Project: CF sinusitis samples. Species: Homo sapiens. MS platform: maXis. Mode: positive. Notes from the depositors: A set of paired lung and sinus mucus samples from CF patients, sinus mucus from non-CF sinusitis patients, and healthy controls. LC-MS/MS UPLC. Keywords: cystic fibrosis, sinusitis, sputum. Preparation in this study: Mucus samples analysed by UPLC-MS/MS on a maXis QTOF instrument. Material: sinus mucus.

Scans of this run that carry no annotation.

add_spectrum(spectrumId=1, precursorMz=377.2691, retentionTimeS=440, Mz=[114.921, 251.867, 258.879, 261.309, 262.927, 264.902, 271.863, 274.897, 275.891, 276.890, 294.903, 294.960, 310.913, 312.913], rel=[51.6, 66.4, 46.9, 53.1, 78.9, 49.2, 45.3, 68.0, 53.1, 100.0, 99.2, 46.9, 46.1, 76.6])

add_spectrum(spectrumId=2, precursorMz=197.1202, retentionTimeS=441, Mz=[95.043, 114.091, 114.994, 138.957, 140.959, 143.953, 156.963, 158.970, 167.067, 171.998, 172.952, 174.974, 176.987, 192.986], rel=[20.1, 19.7, 20.8, 22.4, 29.7, 25.5, 100.0, 44.0, 21.2, 21.2, 23.2, 68.0, 42.8, 23.9])

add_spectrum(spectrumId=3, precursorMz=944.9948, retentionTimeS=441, Mz=[53.044, 134.094, 134.994, 196.163, 215.158, 506.322, 507.258, 523.254, 796.214, 809.143, 810.757, 817.185, 847.650, 945.000], rel=[51.9, 85.7, 88.3, 77.9, 81.8, 71.4, 70.1, 53.2, 100.0, 58.4, 51.9, 64.9, 67.5, 88.3])

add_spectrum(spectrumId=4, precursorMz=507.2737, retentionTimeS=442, Mz=[110.110, 184.076, 240.107, 256.885, 270.922, 297.172, 319.371, 329.382, 334.351, 334.858, 348.369, 419.861, 443.272, 507.274], rel=[8.7, 11.3, 14.1, 8.9, 9.8, 9.6, 8.9, 9.0, 14.3, 13.5, 10.2, 9.5, 9.6, 100.0])

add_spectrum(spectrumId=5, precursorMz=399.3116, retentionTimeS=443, Mz=[135.001, 140.990, 172.939, 223.148, 298.900, 300.920, 306.901, 330.897, 341.185, 356.897, 358.866, 371.883, 374.902, 399.310], rel=[22.4, 32.3, 22.0, 22.0, 24.6, 27.6, 28.4, 25.0, 34.5, 28.4, 22.4, 22.0, 25.4, 100.0])

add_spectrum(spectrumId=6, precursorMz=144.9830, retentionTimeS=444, Mz=[79.981, 103.954, 104.050, 104.955, 105.953, 106.005, 115.967, 116.935, 120.088, 123.959, 131.076, 131.964, 132.064], rel=[5.5, 74.6, 39.1, 45.5, 47.3, 100.0, 54.5, 42.7, 54.5, 38.2, 60.0, 47.3, 50.9])

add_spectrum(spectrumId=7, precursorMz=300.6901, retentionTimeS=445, Mz=[112.992, 131.001, 183.119, 192.955, 210.964, 229.109, 230.950, 239.139, 240.912, 260.946, 276.934, 280.912, 281.700, 297.910], rel=[100.0, 55.7, 54.8, 92.2, 56.5, 56.5, 53.0, 53.9, 54.8, 80.9, 62.6, 53.0, 58.3, 53.0])

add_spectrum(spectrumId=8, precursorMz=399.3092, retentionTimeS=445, Mz=[169.041, 206.910, 236.919, 244.882, 251.902, 265.168, 283.270, 287.151, 289.879, 312.874, 322.226, 344.010, 384.894, 399.311], rel=[47.8, 72.1, 53.2, 48.7, 54.1, 52.2, 56.7, 53.2, 57.7, 54.9, 51.4, 65.8, 48.7, 100.0])

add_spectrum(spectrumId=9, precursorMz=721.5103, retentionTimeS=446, Mz=[105.112, 107.964, 133.084, 180.102, 184.073, 246.148, 338.272, 375.214, 493.029, 538.875, 560.826, 584.398, 584.437, 721.512], rel=[24.1, 24.5, 26.1, 24.9, 76.8, 22.4, 20.8, 28.2, 20.8, 22.0, 28.2, 22.4, 23.3, 100.0])

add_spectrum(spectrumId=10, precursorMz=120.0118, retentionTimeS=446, Mz=[106.069, 107.073], rel=[100.0, 43.7])

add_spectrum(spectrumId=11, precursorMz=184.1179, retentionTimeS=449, Mz=[95.084, 96.972, 97.969, 97.990, 106.961, 119.959, 129.065, 133.976, 134.983, 140.966, 156.961, 160.965, 166.972, 177.982], rel=[48.5, 41.2, 75.7, 100.0, 53.7, 43.4, 67.6, 48.5, 52.9, 34.6, 46.3, 44.1, 41.2, 37.5])

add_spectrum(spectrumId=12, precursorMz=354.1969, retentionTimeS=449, Mz=[212.919, 251.132, 251.842, 258.894, 260.875, 267.165, 274.933, 276.888, 285.174, 289.984, 292.885, 294.919, 303.189, 312.917], rel=[53.3, 34.5, 36.5, 28.9, 28.9, 100.0, 34.5, 36.0, 49.8, 32.0, 28.9, 38.6, 70.6, 50.2])

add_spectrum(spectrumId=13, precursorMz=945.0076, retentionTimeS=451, Mz=[136.009, 166.086, 231.144, 417.239, 448.176, 646.494, 658.762, 695.670, 742.169, 754.659, 833.181, 835.198, 891.635, 945.012], rel=[63.9, 58.3, 86.1, 63.9, 58.3, 63.9, 70.8, 62.5, 62.5, 73.6, 100.0, 86.1, 75.0, 61.1])

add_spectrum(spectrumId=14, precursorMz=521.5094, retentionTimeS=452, Mz=[104.103, 109.066, 133.086, 213.148, 249.149, 358.900, 394.864, 395.484, 451.494, 463.185, 463.425, 472.902, 489.496, 507.501], rel=[41.8, 39.9, 65.4, 39.2, 47.1, 37.9, 39.2, 89.6, 100.0, 39.2, 38.6, 37.3, 41.2, 48.4])

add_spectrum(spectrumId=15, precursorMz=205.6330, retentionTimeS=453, Mz=[112.992, 119.996, 123.114, 131.003, 133.038, 135.006, 149.016, 153.002, 165.095, 166.939, 167.026, 172.960, 179.883, 183.955], rel=[83.7, 24.4, 31.9, 100.0, 25.6, 39.4, 59.4, 34.4, 30.0, 47.5, 32.5, 44.4, 35.0, 35.0])

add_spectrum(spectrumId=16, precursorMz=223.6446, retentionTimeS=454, Mz=[95.088, 100.989, 101.950, 131.002, 135.942, 149.012, 158.978, 167.023, 169.950, 172.030, 176.984, 198.958, 199.995, 200.939], rel=[18.2, 16.7, 17.6, 100.0, 20.5, 53.4, 34.9, 19.9, 19.7, 17.3, 28.1, 18.8, 18.2, 20.5])

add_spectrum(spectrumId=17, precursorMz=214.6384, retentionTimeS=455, Mz=[100.989, 112.990, 130.935, 132.005, 134.115, 134.941, 141.047, 151.989, 155.074, 186.928, 190.955, 191.949, 192.946, 213.137], rel=[51.7, 53.5, 51.7, 50.9, 66.4, 69.8, 50.0, 61.2, 50.9, 66.4, 53.5, 83.6, 100.0, 58.6])

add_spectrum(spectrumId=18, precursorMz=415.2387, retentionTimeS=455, Mz=[150.985, 192.960, 254.873, 275.293, 284.883, 285.879, 295.198, 296.199, 300.685, 313.213, 331.221, 336.864, 371.231, 413.290], rel=[24.2, 24.6, 25.0, 23.4, 38.9, 23.8, 57.0, 25.8, 23.8, 75.0, 100.0, 29.5, 29.1, 29.5])

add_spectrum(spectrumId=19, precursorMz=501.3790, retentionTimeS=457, Mz=[132.055, 248.076, 252.920, 261.161, 303.116, 309.858, 322.687, 331.277, 368.846, 384.075, 416.248, 451.350, 458.321, 501.381], rel=[17.8, 16.4, 15.3, 16.1, 19.4, 16.9, 16.1, 15.8, 15.8, 14.5, 15.8, 16.1, 15.6, 100.0])

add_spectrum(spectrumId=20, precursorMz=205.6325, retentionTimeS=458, Mz=[94.020, 95.090, 100.991, 112.990, 116.989, 131.002, 132.005, 133.036, 134.994, 148.113, 149.014, 154.948, 157.053, 167.031], rel=[23.4, 20.8, 15.2, 68.2, 20.3, 100.0, 18.9, 15.5, 16.9, 14.9, 49.3, 14.6, 19.4, 16.6])

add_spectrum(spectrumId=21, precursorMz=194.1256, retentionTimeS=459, Mz=[98.977, 112.992, 131.002, 132.005, 136.069, 149.016, 149.118, 156.964, 157.960, 160.918, 162.939, 175.920, 180.123, 181.057], rel=[100.0, 26.3, 71.1, 28.2, 29.5, 43.6, 24.4, 35.3, 47.4, 24.4, 24.4, 8.3, 35.9, 36.5])

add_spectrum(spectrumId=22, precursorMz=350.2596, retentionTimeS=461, Mz=[103.023, 105.074, 131.002, 149.008, 160.083, 184.071, 219.954, 223.053, 223.156, 231.145, 260.088, 295.195, 313.205, 331.218], rel=[37.7, 36.7, 40.7, 33.2, 35.2, 57.8, 36.7, 76.4, 36.7, 100.0, 32.7, 34.2, 93.5, 96.5])

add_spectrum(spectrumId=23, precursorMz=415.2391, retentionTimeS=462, Mz=[112.994, 155.027, 168.093, 231.074, 256.882, 295.196, 306.695, 313.208, 331.186, 331.219, 332.217, 367.200, 370.878, 413.327], rel=[18.0, 18.3, 18.0, 16.6, 18.5, 100.0, 16.3, 84.8, 18.0, 96.6, 27.5, 43.5, 16.9, 52.8])

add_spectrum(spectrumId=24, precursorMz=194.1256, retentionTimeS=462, Mz=[98.975, 105.070, 112.992, 116.985, 121.025, 128.065, 131.006, 135.063, 144.084, 149.016, 152.958, 158.962, 174.976], rel=[41.2, 34.6, 44.8, 39.7, 72.1, 42.7, 100.0, 23.5, 27.2, 35.3, 54.4, 32.3, 33.1])

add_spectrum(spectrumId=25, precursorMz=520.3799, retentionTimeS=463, Mz=[144.067, 150.138, 208.206, 246.049, 318.848, 348.365, 349.372, 358.124, 366.370, 367.382, 368.386, 372.878, 502.376, 520.379], rel=[30.2, 28.8, 31.7, 29.3, 32.7, 100.0, 43.9, 26.3, 64.4, 32.7, 30.7, 26.8, 34.2, 36.6])

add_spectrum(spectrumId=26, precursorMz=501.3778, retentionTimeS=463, Mz=[136.934, 173.096, 242.035, 248.919, 281.867, 349.205, 349.253, 406.231, 416.841, 417.201, 431.056, 433.199, 499.274, 501.380], rel=[14.7, 13.8, 12.4, 13.1, 20.0, 12.1, 14.3, 16.1, 14.5, 13.1, 13.5, 13.8, 12.1, 100.0])

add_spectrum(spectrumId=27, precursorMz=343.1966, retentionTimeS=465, Mz=[97.969, 105.000, 108.094, 110.976, 123.013, 128.988, 163.053, 165.020, 177.025, 183.033, 193.057, 211.060, 241.074, 343.197], rel=[9.6, 14.8, 9.5, 22.4, 10.0, 14.5, 9.8, 18.7, 14.4, 10.9, 20.8, 12.3, 13.1, 100.0])

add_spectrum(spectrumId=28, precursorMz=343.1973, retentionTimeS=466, Mz=[98.977, 105.000, 105.070, 110.976, 119.019, 147.118, 161.097, 172.036, 175.116, 185.047, 193.052, 211.065, 241.071, 343.198], rel=[8.1, 13.6, 11.2, 8.4, 10.7, 8.5, 9.3, 11.8, 8.2, 8.7, 8.8, 15.3, 7.8, 100.0])

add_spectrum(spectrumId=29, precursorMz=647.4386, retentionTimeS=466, Mz=[327.218, 328.226, 329.230, 343.197, 344.200, 345.203, 361.207, 362.211, 363.220, 411.240], rel=[5.1, 2.3, 2.5, 100.0, 22.9, 5.6, 20.8, 8.1, 2.7, 2.4])

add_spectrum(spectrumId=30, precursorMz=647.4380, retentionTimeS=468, Mz=[171.063, 222.141, 278.064, 343.197, 343.239, 344.200, 345.209, 347.021, 347.211, 361.211, 449.512, 468.180, 514.320, 620.136], rel=[11.2, 13.2, 11.6, 100.0, 12.6, 32.2, 12.0, 11.8, 12.2, 20.3, 12.0, 11.8, 13.8, 13.4])

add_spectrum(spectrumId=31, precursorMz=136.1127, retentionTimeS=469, Mz=[106.064, 120.080, 120.968, 121.088, 122.086, 134.098, 136.115], rel=[29.3, 100.0, 11.7, 75.1, 23.4, 61.0, 53.2])

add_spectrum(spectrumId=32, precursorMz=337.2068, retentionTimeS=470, Mz=[95.082, 135.003, 147.129, 153.993, 214.863, 223.023, 258.881, 275.161, 292.906, 313.924, 319.198, 320.201, 325.209, 337.205], rel=[25.7, 22.6, 27.2, 21.0, 22.6, 21.0, 40.8, 23.0, 21.8, 21.4, 73.5, 24.5, 22.6, 100.0])

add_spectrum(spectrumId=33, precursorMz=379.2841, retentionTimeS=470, Mz=[119.015, 183.001, 198.930, 221.086, 256.879, 258.882, 273.135, 276.894, 312.913, 319.196, 320.207, 337.206, 338.207, 355.213], rel=[14.3, 14.0, 13.1, 14.0, 13.6, 20.8, 18.6, 14.0, 25.9, 28.3, 21.8, 100.0, 19.1, 13.8])

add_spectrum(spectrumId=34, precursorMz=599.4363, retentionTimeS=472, Mz=[104.109, 205.039, 223.100, 240.144, 319.193, 337.208, 338.214, 340.217, 347.177, 348.246, 456.829, 493.148, 517.113, 579.104], rel=[17.1, 18.5, 18.8, 15.5, 61.3, 100.0, 37.0, 17.1, 17.1, 15.5, 15.5, 19.3, 16.6, 15.5])

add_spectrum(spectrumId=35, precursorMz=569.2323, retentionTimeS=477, Mz=[176.993, 198.049, 198.991, 228.958, 259.925, 309.182, 314.139, 366.884, 461.050, 496.837, 525.127, 527.359, 528.365, 569.236], rel=[37.8, 42.3, 35.9, 48.7, 39.1, 45.5, 37.8, 41.0, 52.6, 52.6, 41.0, 42.9, 60.9, 100.0])

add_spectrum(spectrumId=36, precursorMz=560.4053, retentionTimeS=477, Mz=[104.108, 181.032, 181.110, 189.117, 196.110, 263.166, 357.160, 406.853, 499.346, 501.334, 502.341, 514.780, 525.747, 558.011], rel=[100.0, 43.0, 36.6, 50.0, 32.6, 30.2, 30.2, 34.9, 30.2, 85.4, 64.6, 30.2, 33.7, 30.8])

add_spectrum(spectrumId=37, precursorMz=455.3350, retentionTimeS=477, Mz=[112.015, 140.955, 146.105, 250.794, 269.150, 303.702, 308.881, 312.871, 325.198, 329.147, 331.216, 339.892, 389.830, 455.333], rel=[16.5, 19.1, 17.4, 18.5, 15.1, 20.2, 16.0, 15.1, 17.7, 15.1, 32.8, 18.2, 15.4, 100.0])

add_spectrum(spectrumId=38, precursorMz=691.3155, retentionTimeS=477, Mz=[124.081, 131.089, 133.088, 147.098, 184.071, 247.086, 365.136, 376.279, 398.872, 401.244, 435.227, 462.281, 527.373, 691.321], rel=[17.4, 18.9, 18.2, 15.1, 18.4, 18.2, 19.2, 15.1, 14.6, 14.4, 15.4, 15.9, 16.2, 100.0])

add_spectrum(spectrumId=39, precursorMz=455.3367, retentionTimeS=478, Mz=[184.077, 201.961, 223.960, 252.151, 271.850, 295.195, 329.194, 331.211, 332.223, 342.900, 353.169, 355.267, 453.335, 455.336], rel=[12.0, 11.3, 11.8, 11.8, 13.7, 12.4, 13.3, 22.9, 10.9, 12.0, 12.6, 12.6, 10.9, 100.0])

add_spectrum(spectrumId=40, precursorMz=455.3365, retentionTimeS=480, Mz=[151.066, 195.178, 228.104, 247.906, 265.103, 292.909, 296.048, 332.862, 357.231, 391.202, 412.844, 442.845, 452.335, 455.339], rel=[25.1, 25.1, 32.4, 23.2, 26.1, 23.7, 27.1, 24.2, 29.5, 25.6, 24.2, 29.5, 22.7, 100.0])

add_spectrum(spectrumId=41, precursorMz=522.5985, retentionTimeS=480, Mz=[177.099, 197.092, 210.108, 364.828, 386.180, 390.860, 396.970, 398.808, 456.340, 474.379, 499.329, 505.136, 506.922, 522.594], rel=[21.8, 30.6, 21.8, 21.4, 25.4, 23.8, 21.4, 21.8, 21.8, 25.0, 21.0, 27.0, 24.6, 100.0])

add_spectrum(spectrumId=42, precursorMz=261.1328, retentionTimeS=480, Mz=[116.935, 134.943, 138.949, 158.965, 162.929, 175.063, 176.068, 176.993, 196.911, 199.916, 204.959, 220.947, 245.122, 248.132], rel=[50.5, 57.6, 62.6, 48.5, 42.4, 100.0, 53.5, 72.7, 47.5, 58.6, 48.5, 45.5, 79.8, 50.5])

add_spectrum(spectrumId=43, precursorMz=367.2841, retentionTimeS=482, Mz=[109.100, 123.015, 147.121, 154.993, 199.053, 206.973, 217.127, 237.115, 237.189, 252.879, 254.289, 272.881, 327.222, 363.211], rel=[59.2, 65.0, 100.0, 63.1, 55.3, 49.5, 59.2, 57.3, 45.6, 59.2, 56.3, 51.5, 63.1, 56.3])

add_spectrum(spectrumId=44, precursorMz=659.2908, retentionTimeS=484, Mz=[133.084, 253.157, 339.289, 340.288, 341.297, 345.213, 346.217, 347.225, 351.227, 352.228, 363.224, 378.897, 542.646, 659.289], rel=[3.6, 4.2, 18.5, 10.8, 9.1, 6.8, 3.6, 7.0, 8.3, 4.5, 7.3, 3.6, 4.0, 100.0])

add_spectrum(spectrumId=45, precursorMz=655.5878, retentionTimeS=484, Mz=[135.001, 162.104, 164.076, 179.107, 287.188, 337.275, 338.276, 339.290, 340.289, 363.211, 402.765, 480.790, 504.800, 637.301], rel=[9.6, 12.6, 9.4, 9.7, 13.3, 35.7, 18.6, 100.0, 23.8, 11.1, 9.1, 9.6, 9.1, 11.1])

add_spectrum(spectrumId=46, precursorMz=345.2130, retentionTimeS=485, Mz=[111.117, 112.988, 185.047, 236.916, 258.112, 262.933, 276.864, 282.863, 296.212, 300.923, 302.005, 308.325, 330.231, 345.216], rel=[43.9, 28.8, 34.5, 30.2, 36.0, 28.1, 36.0, 41.7, 33.1, 28.1, 38.8, 28.8, 30.2, 100.0])

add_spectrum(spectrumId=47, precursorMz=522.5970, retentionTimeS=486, Mz=[222.067, 252.272, 261.199, 277.185, 321.045, 387.205, 406.841, 440.850, 442.778, 455.326, 493.829, 498.591, 520.844, 522.598], rel=[17.9, 16.3, 15.7, 16.0, 16.0, 15.4, 19.8, 19.8, 16.0, 19.4, 18.5, 19.8, 16.9, 100.0])

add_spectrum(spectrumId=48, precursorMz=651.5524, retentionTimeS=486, Mz=[138.052, 149.006, 164.112, 180.113, 329.208, 337.270, 338.278, 339.300, 358.218, 364.144, 364.885, 431.246, 449.259, 469.809], rel=[21.3, 21.3, 24.0, 30.6, 24.0, 100.0, 36.0, 62.0, 21.3, 29.8, 22.5, 24.0, 20.9, 25.2])

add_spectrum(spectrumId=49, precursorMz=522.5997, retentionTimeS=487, Mz=[174.151, 175.150, 182.084, 184.077, 232.119, 266.989, 270.316, 282.904, 307.864, 332.895, 422.218, 480.236, 520.826, 522.600], rel=[18.8, 15.7, 17.0, 16.7, 23.8, 19.9, 25.4, 18.8, 17.0, 15.2, 15.4, 15.2, 16.0, 100.0])

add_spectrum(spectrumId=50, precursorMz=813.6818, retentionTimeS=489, Mz=[134.094, 137.009, 146.982, 184.074, 195.116, 206.152, 207.999, 606.557, 627.897, 674.728, 700.771, 751.573, 752.555, 752.637], rel=[16.9, 10.4, 11.2, 100.0, 11.8, 11.0, 27.6, 12.4, 13.6, 13.8, 10.4, 10.6, 10.8, 12.8])

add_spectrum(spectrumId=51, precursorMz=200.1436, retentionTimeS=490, Mz=[122.952, 131.003, 132.007, 138.101, 140.960, 142.942, 156.960, 157.965, 158.969, 168.963, 176.982, 181.054, 185.101, 198.130], rel=[42.7, 54.1, 46.8, 50.8, 100.0, 42.7, 58.1, 37.9, 33.1, 33.1, 34.7, 36.3, 42.7, 37.1])

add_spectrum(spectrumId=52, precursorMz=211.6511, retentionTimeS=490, Mz=[97.992, 98.974, 100.991, 112.990, 114.987, 125.979, 129.978, 131.002, 149.013, 151.151, 152.953, 168.956, 185.042, 197.185], rel=[20.2, 40.7, 21.0, 31.1, 32.3, 23.0, 20.2, 100.0, 24.2, 29.8, 25.8, 35.5, 19.8, 23.8])

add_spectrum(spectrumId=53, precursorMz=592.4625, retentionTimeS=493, Mz=[104.107, 105.109, 184.077, 295.198, 296.195, 313.207, 314.209, 331.217, 332.223, 332.259, 333.215, 333.256, 349.225, 590.455], rel=[68.8, 10.1, 20.3, 64.6, 12.0, 100.0, 22.0, 29.7, 25.6, 9.4, 11.8, 14.9, 13.1, 52.2])

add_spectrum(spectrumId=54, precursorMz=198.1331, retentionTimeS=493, Mz=[97.992, 111.119, 116.931, 117.071, 138.949, 155.069, 156.964, 158.974, 167.047, 176.981, 177.091, 194.994], rel=[43.7, 19.8, 35.7, 38.1, 100.0, 38.9, 41.3, 44.4, 48.4, 42.1, 32.5, 50.8])

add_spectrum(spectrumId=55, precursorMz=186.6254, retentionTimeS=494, Mz=[97.994, 100.953, 132.928, 134.094, 134.110, 149.119, 151.112, 169.113, 170.098], rel=[59.3, 46.6, 46.6, 26.3, 39.8, 100.0, 53.4, 21.2, 39.8])

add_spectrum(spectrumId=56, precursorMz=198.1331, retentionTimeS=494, Mz=[123.028, 138.954, 140.958, 156.967, 158.971, 169.956, 174.971, 174.992, 175.973, 176.979, 177.038, 177.871], rel=[39.3, 21.3, 40.0, 71.3, 38.0, 32.7, 100.0, 41.3, 30.7, 64.0, 41.3, 9.3])

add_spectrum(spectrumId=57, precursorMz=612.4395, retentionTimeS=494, Mz=[104.109, 166.096, 175.116, 191.126, 208.950, 220.941, 293.130, 314.704, 371.227, 509.334, 510.346, 553.366, 554.370, 612.441], rel=[29.7, 20.4, 13.7, 13.2, 13.0, 12.1, 11.3, 12.8, 13.5, 12.4, 12.4, 100.0, 31.2, 17.4])

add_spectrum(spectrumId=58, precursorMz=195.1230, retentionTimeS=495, Mz=[89.015, 112.088, 115.924, 117.067, 120.029, 138.954, 139.008, 156.963, 169.051, 174.974, 189.040], rel=[49.6, 12.0, 42.7, 40.2, 56.4, 19.7, 35.0, 100.0, 17.9, 41.9, 41.9])

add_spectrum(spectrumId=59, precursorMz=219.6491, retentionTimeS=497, Mz=[95.084, 98.976, 100.991, 112.996, 121.097, 123.114, 131.002, 135.036, 152.997, 160.986, 167.031, 179.115, 195.061, 212.916], rel=[62.9, 75.0, 65.3, 78.2, 44.4, 47.6, 100.0, 41.1, 41.9, 50.8, 50.0, 58.9, 41.1, 43.6])

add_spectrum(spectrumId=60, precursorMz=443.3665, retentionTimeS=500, Mz=[99.082, 106.949, 149.131, 167.147, 171.151, 176.997, 321.209, 339.221, 340.224, 341.241, 360.259, 426.309, 427.263, 441.305], rel=[36.4, 32.6, 32.1, 33.2, 33.7, 50.8, 41.7, 100.0, 44.9, 34.8, 33.2, 32.1, 32.6, 32.6])

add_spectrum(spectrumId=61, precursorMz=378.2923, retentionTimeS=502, Mz=[112.028, 113.032, 123.115, 131.002, 223.049, 224.051, 245.160, 254.167, 323.225, 324.232, 341.239, 341.304, 342.243, 359.247], rel=[35.8, 9.8, 9.4, 23.0, 56.7, 8.7, 100.0, 7.5, 37.1, 13.1, 35.4, 9.1, 14.3, 45.1])

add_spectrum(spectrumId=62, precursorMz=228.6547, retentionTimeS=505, Mz=[109.066, 112.995, 121.108, 131.004, 132.005, 149.013, 149.122, 167.024, 184.012, 184.101, 186.789, 186.901, 187.151, 198.924], rel=[8.8, 28.4, 22.5, 100.0, 17.2, 48.5, 22.1, 10.3, 34.3, 27.0, 5.4, 10.3, 21.1, 23.5])

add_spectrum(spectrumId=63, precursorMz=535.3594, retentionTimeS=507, Mz=[136.081, 182.083, 202.091, 224.070, 245.160, 254.165, 268.067, 268.302, 326.290, 378.288, 378.785, 418.207, 432.351, 535.357], rel=[23.1, 33.6, 25.5, 23.1, 22.7, 23.4, 51.8, 55.2, 100.0, 35.0, 23.1, 24.8, 33.6, 53.5])

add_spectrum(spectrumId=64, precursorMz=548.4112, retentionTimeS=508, Mz=[109.066, 109.102, 157.106, 193.098, 196.105, 199.092, 218.119, 278.898, 330.879, 376.397, 389.236, 391.214, 394.406, 548.415], rel=[26.2, 32.0, 26.7, 25.3, 24.9, 23.1, 32.0, 32.9, 26.2, 100.0, 28.4, 28.0, 40.5, 37.8])

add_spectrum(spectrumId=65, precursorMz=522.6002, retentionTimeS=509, Mz=[161.036, 184.074, 270.195, 311.180, 320.913, 339.283, 349.149, 395.995, 438.859, 448.007, 453.288, 453.321, 483.346, 522.600], rel=[5.7, 4.9, 5.5, 5.1, 4.7, 4.8, 6.4, 4.9, 5.0, 5.6, 8.3, 4.8, 4.7, 100.0])

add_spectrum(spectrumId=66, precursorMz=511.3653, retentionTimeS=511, Mz=[129.103, 251.163, 293.188, 316.234, 341.310, 384.847, 385.191, 392.333, 410.841, 428.131, 468.296, 468.804, 508.805, 511.360], rel=[11.6, 11.4, 14.4, 11.4, 11.6, 13.1, 12.1, 16.4, 12.1, 14.9, 15.1, 20.2, 13.6, 100.0])

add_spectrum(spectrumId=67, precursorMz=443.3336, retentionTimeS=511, Mz=[126.091, 137.016, 149.132, 158.063, 240.266, 255.210, 298.255, 299.255, 323.226, 342.249, 359.248, 426.300, 427.258, 441.366], rel=[44.1, 33.2, 28.7, 31.7, 80.7, 31.7, 100.0, 32.7, 63.9, 32.7, 43.1, 29.7, 30.7, 28.7])

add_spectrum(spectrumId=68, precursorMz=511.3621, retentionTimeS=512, Mz=[137.055, 220.932, 240.921, 246.023, 317.237, 319.172, 321.134, 321.234, 327.233, 329.880, 330.897, 341.247, 347.121, 511.359], rel=[8.3, 14.1, 8.6, 8.3, 8.8, 9.2, 10.4, 8.1, 12.6, 8.8, 8.8, 10.8, 8.5, 100.0])

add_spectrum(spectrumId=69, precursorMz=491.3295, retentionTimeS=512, Mz=[101.043, 120.081, 220.935, 240.266, 240.918, 252.268, 298.259, 299.258, 300.254, 381.308, 388.323, 402.238, 457.757, 489.174], rel=[14.7, 14.5, 20.3, 19.7, 20.9, 14.5, 100.0, 16.2, 22.7, 14.3, 23.8, 16.8, 15.3, 13.8])

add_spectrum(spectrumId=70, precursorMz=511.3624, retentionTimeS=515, Mz=[141.099, 145.020, 174.934, 184.982, 196.074, 220.926, 235.131, 295.151, 381.295, 397.260, 400.882, 504.787, 509.286, 511.361], rel=[22.5, 19.5, 13.7, 22.8, 17.9, 16.3, 18.9, 14.0, 14.3, 13.0, 17.3, 13.7, 15.0, 100.0])

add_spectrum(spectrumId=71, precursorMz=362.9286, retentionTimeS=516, Mz=[158.967, 164.104, 200.927, 230.063, 238.045, 282.873, 284.869, 300.903, 321.797, 331.147, 339.309, 353.124, 361.234, 361.355], rel=[70.1, 73.1, 40.3, 82.1, 43.3, 85.0, 76.1, 100.0, 71.6, 74.6, 73.1, 70.1, 70.1, 58.2])

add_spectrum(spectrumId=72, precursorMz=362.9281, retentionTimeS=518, Mz=[90.974, 158.965, 188.912, 226.091, 226.945, 240.066, 243.290, 300.837, 301.896, 305.320, 320.257, 342.314, 361.181, 361.261], rel=[30.3, 100.0, 3.6, 24.1, 17.0, 24.1, 20.1, 17.0, 22.8, 26.8, 12.1, 21.0, 9.8, 34.4])

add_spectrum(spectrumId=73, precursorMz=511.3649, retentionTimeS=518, Mz=[123.041, 129.984, 184.077, 193.092, 263.208, 299.192, 328.934, 363.218, 366.838, 389.802, 399.266, 448.795, 492.393, 511.364], rel=[16.1, 17.3, 27.3, 18.8, 22.7, 18.5, 20.8, 17.7, 25.8, 26.1, 23.1, 17.3, 20.4, 100.0])

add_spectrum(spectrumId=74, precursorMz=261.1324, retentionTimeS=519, Mz=[112.988, 131.001, 149.012, 175.061, 175.084, 190.988, 218.940, 236.935, 254.969, 259.123], rel=[74.2, 100.0, 59.6, 53.9, 37.1, 57.3, 77.5, 36.0, 40.5, 55.1])

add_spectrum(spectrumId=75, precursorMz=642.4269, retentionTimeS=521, Mz=[161.127, 169.116, 219.161, 226.952, 240.915, 289.171, 297.676, 356.885, 373.220, 482.826, 526.829, 615.412, 639.407, 642.426], rel=[57.1, 65.2, 60.7, 51.8, 54.4, 58.1, 49.1, 50.9, 50.0, 51.8, 54.4, 82.1, 48.2, 100.0])

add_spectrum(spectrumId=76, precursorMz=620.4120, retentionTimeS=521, Mz=[145.103, 191.128, 200.141, 200.953, 210.111, 263.163, 308.902, 376.899, 479.979, 513.386, 542.799, 555.424, 558.837, 620.411], rel=[85.7, 62.3, 94.8, 68.8, 94.8, 67.6, 66.2, 61.1, 67.6, 89.6, 66.2, 68.8, 100.0, 96.1])

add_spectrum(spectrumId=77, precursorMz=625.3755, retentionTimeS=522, Mz=[152.110, 256.257, 264.271, 265.275, 288.931, 502.506, 503.504, 521.510, 616.368, 616.875, 616.924, 617.379, 617.834, 618.358], rel=[20.6, 15.8, 100.0, 19.4, 16.7, 23.3, 24.2, 20.6, 49.7, 15.6, 17.2, 25.8, 19.7, 15.3])

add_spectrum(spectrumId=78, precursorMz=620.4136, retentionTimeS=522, Mz=[104.105, 151.088, 213.128, 226.958, 251.129, 263.127, 363.233, 378.878, 416.857, 418.924, 491.828, 527.275, 600.475, 620.412], rel=[32.4, 46.8, 34.0, 25.5, 25.5, 29.8, 28.2, 26.6, 26.1, 33.5, 35.1, 28.2, 27.7, 100.0])

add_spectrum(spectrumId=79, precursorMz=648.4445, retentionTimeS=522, Mz=[108.055, 182.084, 237.103, 310.952, 330.882, 337.186, 342.248, 357.736, 397.343, 439.372, 440.376, 480.371, 535.825, 614.746], rel=[35.2, 40.7, 37.6, 37.6, 37.0, 37.0, 39.5, 42.0, 36.4, 100.0, 49.4, 40.7, 47.5, 35.8])

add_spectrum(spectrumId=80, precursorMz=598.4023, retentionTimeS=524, Mz=[157.126, 272.839, 295.151, 324.954, 340.182, 352.183, 440.858, 466.798, 490.835, 550.743, 565.762, 581.702, 596.279, 598.400], rel=[24.0, 32.6, 22.3, 25.8, 27.1, 32.6, 24.0, 24.5, 23.6, 25.8, 24.9, 29.6, 23.2, 100.0])

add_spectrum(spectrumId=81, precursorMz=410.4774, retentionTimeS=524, Mz=[150.125, 163.012, 171.005, 184.074, 186.224, 208.944, 225.171, 230.932, 240.273, 297.196, 305.181, 371.235, 372.167, 410.473], rel=[13.0, 13.6, 14.2, 16.1, 16.4, 15.1, 14.8, 15.1, 15.1, 13.9, 13.0, 14.2, 15.1, 100.0])

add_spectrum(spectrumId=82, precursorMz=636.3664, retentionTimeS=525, Mz=[168.068, 226.956, 227.956, 280.049, 294.947, 362.926, 418.240, 501.311, 527.798, 542.911, 571.771, 572.847, 634.152, 636.369], rel=[33.8, 45.5, 24.8, 24.8, 30.6, 69.8, 27.0, 35.6, 26.6, 24.8, 24.8, 27.5, 38.3, 100.0])

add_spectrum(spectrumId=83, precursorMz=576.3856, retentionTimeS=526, Mz=[102.066, 144.074, 222.156, 226.950, 235.132, 311.029, 330.285, 396.871, 426.835, 449.369, 516.149, 530.797, 553.273, 576.387], rel=[35.4, 34.9, 31.8, 30.8, 43.6, 29.2, 25.1, 27.7, 30.2, 25.6, 29.2, 26.1, 25.6, 100.0])

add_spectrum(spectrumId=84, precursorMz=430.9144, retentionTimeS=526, Mz=[113.995, 158.962, 208.950, 226.953, 264.268, 278.911, 294.867, 300.887, 322.866, 324.205, 365.304, 370.238, 402.305, 405.173], rel=[15.8, 23.4, 13.9, 100.0, 15.3, 18.5, 16.1, 18.0, 17.4, 14.7, 18.5, 15.3, 16.9, 18.0])

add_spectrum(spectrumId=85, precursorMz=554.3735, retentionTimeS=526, Mz=[157.053, 177.110, 210.030, 210.117, 211.090, 276.149, 342.336, 439.371, 440.383, 464.844, 467.400, 474.818, 506.967, 554.377], rel=[37.3, 40.2, 37.3, 30.8, 38.5, 32.0, 37.3, 54.4, 31.4, 31.4, 33.7, 35.5, 37.3, 100.0])

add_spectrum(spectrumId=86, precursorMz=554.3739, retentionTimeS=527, Mz=[209.082, 226.957, 326.150, 350.977, 367.329, 434.367, 439.226, 439.377, 461.824, 491.303, 551.353, 552.103, 552.211, 554.376], rel=[25.3, 26.9, 24.7, 31.2, 30.1, 30.1, 31.7, 68.8, 24.2, 34.4, 24.7, 28.5, 28.5, 100.0])

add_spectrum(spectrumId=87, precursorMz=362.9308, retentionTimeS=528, Mz=[113.134, 158.964, 165.131, 201.149, 209.143, 210.154, 210.198, 226.954, 260.207, 295.168, 300.888, 305.077, 360.357, 361.215], rel=[30.9, 55.8, 44.3, 29.1, 39.4, 37.0, 43.6, 100.0, 30.9, 30.9, 52.8, 33.3, 37.6, 35.2])

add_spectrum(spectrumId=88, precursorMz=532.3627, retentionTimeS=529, Mz=[158.965, 188.103, 202.952, 222.070, 255.118, 278.904, 364.311, 389.229, 395.239, 397.244, 450.796, 527.141, 528.159, 532.363], rel=[14.4, 16.3, 15.5, 15.0, 15.5, 16.3, 15.5, 15.5, 18.4, 15.2, 15.5, 17.1, 18.6, 100.0])

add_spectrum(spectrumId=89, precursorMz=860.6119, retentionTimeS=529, Mz=[184.073, 250.265, 280.255, 352.937, 362.931, 381.310, 415.181, 489.486, 500.491, 518.494, 519.511, 654.539, 801.518, 803.604], rel=[59.6, 26.1, 20.8, 28.5, 22.3, 22.3, 25.0, 23.8, 35.4, 100.0, 29.6, 22.7, 21.2, 21.2])

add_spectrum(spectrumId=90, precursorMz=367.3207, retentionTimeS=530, Mz=[103.080, 209.085, 245.110, 279.906, 283.872, 323.226, 324.244, 341.231, 342.241, 348.952, 359.242, 365.212], rel=[54.3, 77.1, 87.2, 15.7, 38.6, 71.4, 100.0, 71.4, 52.9, 40.0, 58.6, 55.7])

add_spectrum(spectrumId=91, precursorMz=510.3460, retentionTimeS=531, Mz=[194.086, 197.971, 236.160, 285.272, 305.188, 313.748, 359.798, 421.229, 442.309, 443.331, 507.344, 508.379, 508.542, 510.348], rel=[16.4, 13.1, 15.1, 20.0, 15.1, 13.1, 14.6, 12.0, 14.4, 16.4, 14.1, 15.9, 12.8, 100.0])
